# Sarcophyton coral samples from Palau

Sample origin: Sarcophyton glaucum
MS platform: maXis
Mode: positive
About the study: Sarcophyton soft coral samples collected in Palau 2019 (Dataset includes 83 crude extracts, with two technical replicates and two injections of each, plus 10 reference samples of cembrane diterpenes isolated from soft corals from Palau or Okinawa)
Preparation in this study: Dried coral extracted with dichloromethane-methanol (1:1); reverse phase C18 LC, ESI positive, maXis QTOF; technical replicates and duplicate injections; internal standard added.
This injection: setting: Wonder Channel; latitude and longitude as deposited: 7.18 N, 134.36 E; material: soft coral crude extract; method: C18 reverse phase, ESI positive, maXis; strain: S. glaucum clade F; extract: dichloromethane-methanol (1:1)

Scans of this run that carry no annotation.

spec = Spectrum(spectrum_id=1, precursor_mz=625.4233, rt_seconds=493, peaks=[(339.183,5),(477.985,5),(540.003,12),(558.016,4),(622.029,100),(623.032,24),(625.423,13)])

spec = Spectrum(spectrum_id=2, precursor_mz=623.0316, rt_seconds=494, peaks=[(289.929,6),(291.925,4),(331.942,8),(339.183,24),(340.186,6),(351.949,6),(393.963,16),(413.972,12),(415.966,10),(455.982,13),(457.978,5),(475.989,20),(477.985,29),(540.004,84),(541.006,10),(558.015,27),(559.020,5),(623.033,100)])

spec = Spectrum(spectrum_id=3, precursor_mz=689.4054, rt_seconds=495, peaks=[(175.087,4),(176.057,4),(184.051,11),(193.099,8),(326.173,5),(328.191,4),(341.198,5),(353.162,7),(354.172,4),(355.178,100),(356.186,72),(357.193,33),(358.195,7),(399.206,3),(566.552,4),(686.446,12),(687.431,14),(689.413,9)])

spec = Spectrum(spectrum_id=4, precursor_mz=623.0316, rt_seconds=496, peaks=[(269.921,4),(289.929,7),(290.916,4),(291.926,5),(329.946,5),(331.943,12),(339.183,36),(340.187,9),(351.951,10),(393.963,22),(395.960,5),(413.970,14),(415.966,13),(455.982,20),(457.978,6),(475.990,23),(477.986,38),(478.982,4),(540.004,95),(541.008,11),(558.014,30),(623.032,100)])

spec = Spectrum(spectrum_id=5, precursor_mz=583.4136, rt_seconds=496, peaks=[(84.993,68),(107.053,47),(119.055,53),(121.071,100),(133.073,54),(135.088,40),(143.059,42),(145.075,77),(149.106,46),(157.075,98),(159.092,65),(169.077,56),(171.092,82),(173.109,70),(183.095,51),(197.113,47),(207.096,41),(209.115,52),(225.143,41),(247.132,43),(269.161,72),(283.190,44)])

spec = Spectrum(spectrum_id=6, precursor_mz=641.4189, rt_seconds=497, peaks=[(262.237,15),(264.252,6),(280.250,6),(309.207,5),(325.201,4),(339.182,17),(340.188,5),(341.198,4),(353.163,10),(355.178,100),(356.182,22),(357.185,4),(397.193,4),(500.479,17),(501.480,4),(502.495,9),(518.490,19),(519.494,6),(520.506,10),(611.409,5),(639.403,29),(641.418,91)])

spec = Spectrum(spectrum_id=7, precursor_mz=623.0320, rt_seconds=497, peaks=[(269.921,5),(289.928,6),(331.943,11),(333.938,4),(339.182,29),(340.186,6),(351.949,8),(353.945,5),(373.953,4),(393.962,19),(413.970,14),(415.964,12),(455.983,16),(457.977,5),(475.991,20),(477.985,33),(540.003,83),(541.006,10),(558.014,28),(623.032,100)])

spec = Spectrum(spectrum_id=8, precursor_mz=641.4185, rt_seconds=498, peaks=[(262.236,4),(339.182,5),(355.178,100),(356.181,22),(357.189,4),(500.479,6),(502.493,3),(518.489,6),(639.402,9),(641.418,52)])

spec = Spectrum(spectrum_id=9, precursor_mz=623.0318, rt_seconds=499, peaks=[(269.923,4),(289.930,5),(329.947,4),(331.943,10),(339.182,48),(340.186,10),(351.951,8),(373.958,5),(393.963,16),(413.970,12),(415.966,13),(455.983,17),(457.979,5),(475.990,19),(477.984,33),(540.004,87),(541.006,9),(558.016,27),(623.032,100)])

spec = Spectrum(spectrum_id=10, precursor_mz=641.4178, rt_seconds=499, peaks=[(262.237,8),(264.252,4),(280.249,5),(309.205,5),(325.203,4),(339.182,8),(340.185,3),(341.197,4),(353.163,5),(355.178,100),(356.182,22),(388.196,3),(397.192,6),(500.478,14),(501.486,3),(502.497,5),(518.490,15),(519.497,4),(520.507,7),(639.401,20),(641.418,89)])

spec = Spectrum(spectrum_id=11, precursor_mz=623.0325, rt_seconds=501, peaks=[(287.934,4),(289.929,5),(291.925,4),(309.205,4),(329.948,4),(331.942,10),(333.937,4),(339.182,38),(340.185,7),(351.949,6),(353.945,4),(393.963,18),(413.970,11),(415.965,13),(455.983,18),(457.977,5),(475.989,19),(477.984,36),(540.003,89),(541.005,12),(558.015,29),(623.032,100)])

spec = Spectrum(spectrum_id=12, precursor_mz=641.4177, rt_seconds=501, peaks=[(119.054,3),(262.237,14),(264.253,8),(280.249,5),(327.217,3),(339.185,9),(341.199,5),(353.161,7),(355.178,100),(356.181,20),(357.184,5),(388.196,10),(397.190,4),(500.476,17),(501.483,5),(502.494,9),(518.491,22),(519.494,6),(520.506,8),(638.499,4),(639.405,18),(641.418,96)])

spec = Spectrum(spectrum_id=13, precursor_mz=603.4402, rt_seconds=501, peaks=[(93.036,11),(107.054,16),(119.056,10),(121.071,16),(123.088,12),(131.057,15),(133.073,14),(135.089,18),(145.074,14),(147.090,21),(159.091,18),(161.108,9),(171.093,11),(185.110,10),(187.126,13),(197.110,12),(287.224,9),(355.179,100),(585.432,17),(601.384,18),(601.429,15),(603.440,16)])

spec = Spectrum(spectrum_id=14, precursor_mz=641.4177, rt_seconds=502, peaks=[(97.069,4),(262.236,22),(264.254,15),(280.247,8),(339.182,9),(341.196,5),(353.162,11),(355.178,82),(356.182,18),(357.191,6),(388.195,17),(389.198,4),(397.190,4),(500.482,23),(501.480,9),(502.492,13),(518.488,27),(519.497,5),(520.507,13),(638.501,5),(639.403,38),(641.418,100)])

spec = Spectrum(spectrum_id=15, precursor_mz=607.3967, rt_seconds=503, peaks=[(84.994,4),(107.054,4),(121.072,6),(145.073,6),(147.089,5),(149.070,4),(151.085,4),(159.093,6),(173.109,6),(199.124,4),(237.057,4),(297.191,7),(311.184,6),(337.168,9),(355.178,100),(356.182,20),(357.192,6),(589.384,5),(604.426,4),(605.370,5),(605.406,4),(607.397,80)])

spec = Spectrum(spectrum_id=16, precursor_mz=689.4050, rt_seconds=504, peaks=[(175.086,6),(176.056,5),(193.099,5),(328.189,8),(355.178,100),(356.185,46),(357.192,28),(358.193,5),(653.415,4),(686.446,11),(687.446,12)])

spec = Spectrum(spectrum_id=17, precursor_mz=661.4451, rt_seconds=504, peaks=[(327.217,3),(339.182,13),(341.197,7),(343.214,5),(355.176,8),(356.182,3),(357.194,100),(358.197,22),(359.208,5),(361.228,7),(362.231,4),(516.514,4),(534.527,5),(658.420,7),(659.432,21),(661.446,25)])

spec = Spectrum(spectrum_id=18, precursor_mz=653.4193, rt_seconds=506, peaks=[(84.993,2),(339.180,4),(353.201,2),(367.179,50),(368.183,10),(650.426,2),(651.413,3),(653.418,100)])

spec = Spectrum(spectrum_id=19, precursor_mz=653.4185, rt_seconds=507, peaks=[(84.992,2),(339.181,2),(353.199,2),(367.178,40),(368.183,11),(369.191,2),(651.418,2),(653.419,100)])

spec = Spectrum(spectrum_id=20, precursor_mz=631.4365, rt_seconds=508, peaks=[(107.053,6),(133.073,6),(135.089,6),(147.090,8),(151.085,10),(179.085,34),(262.237,13),(339.181,8),(340.188,7),(341.195,15),(342.201,6),(343.214,11),(345.193,6),(355.178,7),(377.240,11),(486.462,26),(504.474,23),(505.474,10),(613.428,11),(614.431,9),(628.440,100),(629.446,61)])

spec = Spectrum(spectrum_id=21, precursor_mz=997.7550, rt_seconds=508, peaks=[(184.050,12),(299.188,5),(329.200,6),(341.197,6),(347.189,6),(355.180,10),(367.182,11),(375.205,6),(641.417,9),(653.418,100),(654.419,42),(655.427,9),(671.391,7),(673.407,7),(683.380,6),(684.390,8),(685.449,10),(731.511,5),(851.571,5),(994.648,10),(994.705,7),(995.666,16)])

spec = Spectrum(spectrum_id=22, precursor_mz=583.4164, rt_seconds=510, peaks=[(107.054,52),(119.055,93),(131.057,66),(133.073,50),(135.090,47),(145.074,100),(147.090,67),(149.106,59),(157.075,85),(159.092,70),(161.108,56),(171.093,75),(173.110,76),(175.124,59),(183.094,85),(185.110,52),(187.127,50),(195.095,56),(197.111,57),(199.128,63),(209.112,91),(283.191,49)])

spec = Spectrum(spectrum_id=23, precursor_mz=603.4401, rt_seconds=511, peaks=[(109.069,56),(121.071,64),(131.057,38),(133.072,49),(135.089,49),(147.089,42),(149.105,44),(151.085,40),(157.076,38),(159.091,41),(161.108,61),(163.123,51),(173.107,55),(175.123,39),(213.145,41),(355.181,56),(397.187,47),(398.193,46),(567.414,40),(585.429,77),(601.391,60),(603.441,100)])

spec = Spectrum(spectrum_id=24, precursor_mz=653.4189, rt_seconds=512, peaks=[(339.179,3),(367.178,100),(368.182,25),(369.184,4),(653.419,32)])

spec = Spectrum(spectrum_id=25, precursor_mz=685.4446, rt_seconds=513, peaks=[(135.089,8),(325.200,13),(333.195,7),(339.188,17),(353.197,27),(355.179,27),(356.183,21),(357.192,25),(367.181,15),(368.179,10),(381.199,8),(397.193,15),(399.208,78),(400.207,15),(623.410,11),(625.421,12),(627.441,9),(682.417,19),(682.596,44),(683.429,100),(683.601,20),(685.441,93)])

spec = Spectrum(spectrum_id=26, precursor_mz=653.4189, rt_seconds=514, peaks=[(299.186,3),(339.182,4),(367.179,100),(368.182,25),(369.187,4),(653.419,27)])

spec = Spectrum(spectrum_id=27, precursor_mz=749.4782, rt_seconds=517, peaks=[(104.075,2),(121.072,3),(184.051,37),(185.055,3),(203.158,2),(269.213,2),(294.301,3),(307.286,3),(339.183,47),(340.184,10),(359.252,2),(361.263,13),(362.266,4),(392.285,5),(428.367,4),(433.264,18),(434.268,6),(613.557,12),(705.484,3),(746.607,3),(747.567,3),(749.478,100)])

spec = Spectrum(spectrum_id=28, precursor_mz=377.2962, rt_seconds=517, peaks=[(81.034,4),(107.053,7),(109.034,7),(119.056,4),(121.070,4),(123.051,20),(135.053,5),(179.120,100),(180.123,13),(321.230,14),(322.237,5),(339.185,4),(359.285,6),(377.296,37)])

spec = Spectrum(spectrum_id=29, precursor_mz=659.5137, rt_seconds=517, peaks=[(126.003,5),(245.209,8),(262.237,74),(263.239,14),(278.234,6),(292.249,5),(296.246,16),(339.182,11),(341.197,12),(350.295,7),(355.179,9),(357.189,7),(486.463,6),(498.462,7),(516.475,89),(517.479,37),(518.482,6),(534.486,100),(535.488,39),(536.491,11),(656.438,5),(657.427,12)])

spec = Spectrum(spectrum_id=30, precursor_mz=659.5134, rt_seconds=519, peaks=[(95.051,4),(126.002,5),(245.208,4),(262.237,81),(263.239,19),(274.237,4),(278.234,5),(292.248,5),(296.245,18),(341.197,4),(350.295,6),(355.178,11),(357.192,6),(486.465,10),(498.461,7),(516.474,85),(517.478,35),(518.481,6),(534.485,100),(535.489,38),(536.490,8),(657.417,6)])

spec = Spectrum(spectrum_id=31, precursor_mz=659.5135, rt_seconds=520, peaks=[(126.002,4),(245.209,6),(262.237,78),(263.241,14),(274.236,5),(278.233,6),(292.250,6),(296.245,20),(297.250,4),(350.296,7),(355.178,6),(486.462,10),(487.469,3),(498.462,7),(516.474,89),(517.479,33),(518.483,6),(534.486,100),(535.489,38),(536.491,6),(641.503,4),(657.426,5)])

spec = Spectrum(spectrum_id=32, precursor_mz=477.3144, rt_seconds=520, peaks=[(125.031,14),(126.033,2),(135.016,7),(153.029,51),(154.032,7),(171.042,37),(172.045,4),(253.051,3),(305.161,8),(306.164,2),(365.184,18),(366.184,3),(417.291,13),(418.293,4),(477.313,100)])

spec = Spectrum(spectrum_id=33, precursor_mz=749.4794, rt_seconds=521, peaks=[(133.073,1),(163.984,2),(184.051,20),(185.054,2),(269.214,1),(285.208,1),(294.302,1),(307.289,1),(339.182,34),(340.186,8),(359.247,5),(361.262,8),(362.267,2),(392.283,4),(428.364,2),(433.266,24),(434.267,6),(613.552,7),(705.485,3),(731.473,2),(746.608,2),(749.478,100)])

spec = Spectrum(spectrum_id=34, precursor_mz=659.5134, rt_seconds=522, peaks=[(126.002,4),(245.208,6),(262.237,72),(263.241,16),(274.238,4),(278.231,4),(292.250,7),(296.245,19),(297.248,4),(350.295,5),(486.462,9),(487.466,3),(498.464,6),(516.474,91),(517.478,33),(518.483,6),(534.485,100),(535.489,35),(536.490,8),(641.500,3),(657.450,5)])

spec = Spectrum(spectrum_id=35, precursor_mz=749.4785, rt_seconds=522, peaks=[(163.983,3),(184.051,55),(185.050,3),(294.300,4),(307.283,4),(330.268,4),(339.182,32),(340.183,8),(359.248,15),(361.265,16),(362.268,4),(392.286,8),(428.367,3),(433.265,17),(434.268,7),(613.557,15),(706.487,3),(746.503,3),(746.598,5),(747.461,5),(747.600,4),(749.478,100)])

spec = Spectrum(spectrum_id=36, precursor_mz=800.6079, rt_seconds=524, peaks=[(86.061,1),(104.075,18),(105.078,1),(132.073,7),(133.077,1),(178.084,2),(184.051,9),(185.053,1),(472.355,1),(544.359,1),(797.632,1),(800.607,100)])

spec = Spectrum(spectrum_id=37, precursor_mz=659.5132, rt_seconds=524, peaks=[(126.002,4),(245.209,7),(262.237,69),(263.241,14),(274.237,5),(278.234,5),(292.250,6),(296.244,18),(297.253,4),(350.294,5),(355.177,14),(486.462,8),(487.467,4),(498.463,5),(516.474,89),(517.479,32),(518.480,5),(534.485,100),(535.489,36),(536.492,8),(641.503,3),(657.443,10)])

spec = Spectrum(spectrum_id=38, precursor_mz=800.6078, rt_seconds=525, peaks=[(86.061,1),(104.075,20),(105.078,1),(132.073,9),(133.076,1),(178.084,2),(184.051,10),(185.055,1),(472.358,1),(544.361,1),(800.608,100)])

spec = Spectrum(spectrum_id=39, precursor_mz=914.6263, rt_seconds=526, peaks=[(104.074,35),(184.050,34),(257.209,78),(274.239,49),(275.223,51),(280.249,100),(281.252,34),(292.248,23),(376.313,37),(394.324,53),(510.393,34),(536.480,38),(537.489,25),(554.492,83),(555.494,30),(572.503,92),(573.508,42),(896.611,31),(897.624,19),(910.715,21),(911.721,45),(912.715,20)])

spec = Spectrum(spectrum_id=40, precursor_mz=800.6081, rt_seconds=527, peaks=[(86.061,1),(104.075,20),(105.078,2),(132.073,9),(133.076,1),(178.085,2),(184.051,10),(185.055,1),(472.358,1),(544.366,1),(800.608,100)])

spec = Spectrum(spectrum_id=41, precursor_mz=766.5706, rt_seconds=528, peaks=[(184.051,100),(185.054,5),(321.303,4),(339.280,5),(625.519,26),(626.521,13),(627.526,3),(766.576,4)])

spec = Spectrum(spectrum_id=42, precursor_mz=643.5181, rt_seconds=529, peaks=[(133.073,5),(262.237,74),(263.240,14),(264.255,9),(280.250,20),(281.254,6),(334.301,6),(339.181,9),(341.198,13),(355.178,10),(357.191,5),(399.207,6),(500.479,90),(501.482,34),(502.496,16),(518.489,100),(519.492,34),(520.503,18),(522.523,8),(640.517,23),(641.435,46),(641.514,11)])

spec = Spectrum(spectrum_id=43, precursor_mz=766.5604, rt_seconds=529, peaks=[(184.051,100),(185.054,7),(265.237,5),(321.304,4),(339.279,8),(625.520,37),(626.522,19),(627.525,4),(763.456,4)])

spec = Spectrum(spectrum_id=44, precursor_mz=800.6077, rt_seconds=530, peaks=[(86.061,1),(104.075,19),(105.078,1),(132.073,9),(133.076,1),(178.085,2),(184.051,11),(185.054,1),(413.298,1),(472.357,1),(544.363,1),(797.630,1),(800.608,100)])

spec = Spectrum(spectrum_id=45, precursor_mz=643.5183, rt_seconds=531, peaks=[(95.051,6),(109.069,5),(133.073,5),(262.237,65),(263.240,12),(264.250,8),(280.250,26),(281.255,5),(339.183,6),(341.195,7),(355.177,8),(500.479,85),(501.483,32),(502.494,15),(518.490,100),(519.493,30),(520.500,15),(522.521,5),(640.517,11),(641.431,23),(641.517,7),(643.518,4)])

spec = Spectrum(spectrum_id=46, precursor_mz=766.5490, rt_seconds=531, peaks=[(184.051,100),(185.053,5),(265.237,5),(321.303,4),(339.278,9),(625.519,43),(626.521,21),(627.524,4)])

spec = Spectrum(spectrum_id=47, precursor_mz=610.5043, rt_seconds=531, peaks=[(84.993,17),(95.052,6),(109.070,5),(119.055,2),(123.087,3),(144.074,4),(149.107,2),(151.122,7),(165.139,4),(175.126,4),(193.138,13),(237.056,5),(239.220,3),(257.232,6),(295.177,40),(296.180,7),(355.178,13),(356.184,3),(357.193,5),(607.434,4),(608.429,2),(610.503,100)])

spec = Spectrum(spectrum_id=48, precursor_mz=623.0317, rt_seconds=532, peaks=[(289.931,4),(331.943,8),(351.949,5),(371.209,5),(393.963,16),(413.969,9),(415.966,9),(455.983,13),(457.978,4),(475.990,17),(477.985,28),(540.004,76),(541.008,9),(558.015,23),(623.032,100)])

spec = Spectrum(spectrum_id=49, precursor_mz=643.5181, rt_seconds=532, peaks=[(95.052,4),(133.072,3),(245.210,4),(256.248,4),(262.237,63),(263.240,12),(264.249,4),(280.249,27),(281.251,4),(334.302,4),(339.182,4),(355.178,4),(500.479,97),(501.482,41),(502.491,8),(518.490,100),(519.493,36),(520.497,10),(625.507,5),(640.515,4),(641.424,10)])

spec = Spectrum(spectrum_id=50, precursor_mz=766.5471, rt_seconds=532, peaks=[(184.051,100),(185.054,7),(265.237,5),(321.304,6),(339.279,9),(361.264,3),(625.519,48),(626.523,25),(627.527,6)])

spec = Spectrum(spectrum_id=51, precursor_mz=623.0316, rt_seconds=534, peaks=[(262.237,5),(269.922,4),(289.929,5),(331.941,8),(351.949,7),(353.945,5),(393.962,17),(413.970,12),(415.966,10),(455.984,14),(457.976,5),(475.990,19),(477.984,29),(478.982,4),(540.004,80),(541.007,10),(558.014,28),(623.032,100)])

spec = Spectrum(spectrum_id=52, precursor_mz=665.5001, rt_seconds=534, peaks=[(101.939,3),(129.974,19),(147.987,90),(203.085,5),(262.236,3),(300.274,5),(321.169,3),(329.099,4),(381.195,8),(538.517,38),(539.521,12),(540.473,85),(541.477,37),(542.479,7),(558.484,92),(559.489,36),(560.490,7),(607.413,6),(663.427,8),(665.500,100)])

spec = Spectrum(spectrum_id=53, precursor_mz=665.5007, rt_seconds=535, peaks=[(129.974,17),(147.987,98),(203.085,3),(300.277,7),(321.174,4),(329.101,4),(333.194,4),(373.227,3),(381.195,7),(538.516,30),(539.518,9),(540.472,93),(541.476,33),(542.480,6),(558.484,100),(559.490,40),(560.491,8),(607.411,6),(663.463,3),(665.501,99)])

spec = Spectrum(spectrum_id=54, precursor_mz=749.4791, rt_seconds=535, peaks=[(184.051,29),(185.054,4),(201.141,1),(203.158,2),(294.305,2),(307.285,2),(339.182,17),(340.184,4),(359.248,8),(361.263,7),(362.267,2),(392.283,3),(428.368,3),(429.372,2),(433.265,18),(434.268,6),(613.555,5),(684.523,2),(687.482,2),(688.488,2),(746.598,3),(749.478,100)])

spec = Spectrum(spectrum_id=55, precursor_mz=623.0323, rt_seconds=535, peaks=[(165.139,5),(207.155,6),(262.237,14),(280.248,4),(289.929,5),(290.914,4),(331.942,8),(351.951,6),(393.962,16),(413.971,12),(415.967,9),(455.982,13),(457.981,5),(475.990,18),(477.984,30),(478.985,4),(500.483,5),(540.003,84),(541.006,10),(558.015,28),(623.032,100)])

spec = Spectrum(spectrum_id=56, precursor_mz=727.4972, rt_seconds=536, peaks=[(104.075,13),(109.069,11),(135.089,9),(175.052,66),(184.051,45),(196.053,26),(203.158,8),(213.072,7),(259.153,15),(262.236,11),(337.265,20),(428.368,12),(451.313,8),(500.479,21),(518.485,20),(585.520,31),(586.522,11),(691.469,7),(709.480,12),(723.520,8),(724.524,100),(725.525,33)])

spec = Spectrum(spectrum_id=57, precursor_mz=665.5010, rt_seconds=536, peaks=[(101.939,3),(129.974,17),(147.987,94),(282.266,3),(300.275,8),(381.196,4),(500.480,3),(538.515,24),(539.520,9),(540.473,89),(541.476,38),(542.480,7),(558.484,96),(559.487,36),(560.490,7),(607.408,5),(665.501,100)])

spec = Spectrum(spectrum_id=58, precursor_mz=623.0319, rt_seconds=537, peaks=[(84.993,7),(95.052,4),(109.070,5),(165.140,11),(189.141,6),(207.154,13),(262.237,16),(289.930,5),(309.191,5),(331.943,9),(351.951,6),(393.962,16),(413.970,9),(415.966,10),(455.981,14),(457.978,4),(475.990,15),(477.984,31),(540.004,78),(541.006,10),(558.015,27),(623.031,100)])

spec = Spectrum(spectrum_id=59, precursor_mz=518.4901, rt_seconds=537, peaks=[(81.034,3),(91.020,8),(95.052,5),(96.046,4),(105.037,5),(109.070,6),(119.055,7),(133.073,5),(245.211,5),(256.246,8),(262.238,19),(263.243,6),(280.249,52),(281.254,9),(334.301,8),(500.479,100),(501.484,43),(502.484,7),(518.490,50)])

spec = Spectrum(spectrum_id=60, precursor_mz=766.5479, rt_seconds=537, peaks=[(184.051,100),(185.054,5),(265.239,3),(321.304,6),(339.280,7),(361.265,4),(507.165,6),(625.519,40),(626.523,18),(627.528,4),(729.405,4),(763.491,3)])

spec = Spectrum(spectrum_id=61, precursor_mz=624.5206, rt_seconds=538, peaks=[(207.154,4),(262.237,3),(477.984,5),(540.003,12),(558.015,4),(622.029,100),(624.520,27)])

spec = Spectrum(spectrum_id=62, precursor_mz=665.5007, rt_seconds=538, peaks=[(129.974,16),(147.987,84),(148.990,3),(300.277,6),(381.195,4),(538.515,22),(539.519,8),(540.472,88),(541.476,38),(542.480,5),(558.484,100),(559.487,39),(560.492,8),(607.412,5),(663.437,3),(665.501,97)])

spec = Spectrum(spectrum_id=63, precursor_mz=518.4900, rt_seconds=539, peaks=[(79.017,4),(83.049,4),(91.020,5),(95.052,9),(97.068,6),(109.069,7),(119.055,9),(121.069,3),(123.087,6),(133.074,5),(147.089,4),(256.247,6),(262.237,33),(280.249,54),(281.253,14),(334.299,12),(335.302,4),(500.477,100),(501.484,43),(502.484,9),(515.354,4),(518.489,51)])
